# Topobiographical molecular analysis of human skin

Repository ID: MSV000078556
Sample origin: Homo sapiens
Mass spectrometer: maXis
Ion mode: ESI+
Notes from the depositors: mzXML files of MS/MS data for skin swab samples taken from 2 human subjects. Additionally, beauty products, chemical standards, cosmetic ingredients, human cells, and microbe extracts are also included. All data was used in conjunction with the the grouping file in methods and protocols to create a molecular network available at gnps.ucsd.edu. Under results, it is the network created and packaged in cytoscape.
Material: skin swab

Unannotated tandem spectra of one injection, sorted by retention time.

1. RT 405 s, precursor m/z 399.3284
strong (>30%): 108.0263 132.9821 136.0048 137.0618 197.1295 283.2727 397.2607

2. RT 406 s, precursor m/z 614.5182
strong (>30%): 597.4571 598.4645
medium (5-30%): 133.0859 161.1166 177.1122 221.1351 227.1988 265.1636 415.2538 599.4677

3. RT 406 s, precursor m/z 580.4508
strong (>30%): 102.0668 133.0862 199.1351 227.2009 284.2641 309.2826 571.9108 572.4052 572.9016 574.3735

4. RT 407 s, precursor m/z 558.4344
strong (>30%): 133.0857 549.8890 550.3887 552.3674
medium (5-30%): 283.2617 427.7921 541.3825 550.8925 552.8696 556.4536

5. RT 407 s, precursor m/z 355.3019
strong (>30%): 91.0564 163.0756 212.1017 227.1437 239.2351 273.2144 313.2976 315.2714 331.3015 333.2308

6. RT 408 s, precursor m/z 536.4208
strong (>30%): 133.0860 527.8765 528.3737 530.3509
medium (5-30%): 333.1886 439.2455 528.4429 528.8792 530.8568 533.3932

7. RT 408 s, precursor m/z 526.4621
strong (>30%): 509.4052 510.4095
medium (5-30%): 127.1506 133.0869 178.1148 183.2100 221.1406 255.2296 327.2010 328.2032

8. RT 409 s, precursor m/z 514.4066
strong (>30%): 505.8629 506.3640
medium (5-30%): 133.0839 177.0886 414.7633 506.8660 507.3611 508.3423 508.8445 509.3444

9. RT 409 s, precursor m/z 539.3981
strong (>30%): 177.1121 527.8784 528.3776 530.3597 536.3891 536.8898 537.3940
medium (5-30%): 133.0867 530.8493 531.3600

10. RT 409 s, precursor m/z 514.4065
strong (>30%): 505.8631 506.3636 508.3387
medium (5-30%): 102.0696 133.0820 177.0935 377.2083 415.2614 506.8669 508.8430

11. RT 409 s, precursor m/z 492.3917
strong (>30%): 483.8521 484.3515 486.3277
medium (5-30%): 133.0865 177.1114 384.7404 392.7466 475.3355 484.8540 486.8304

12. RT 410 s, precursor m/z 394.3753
strong (>30%): 195.1230 377.3253
medium (5-30%): 113.1334 133.0901 177.1100 227.2364 228.1935 260.2112 378.3308 390.1641
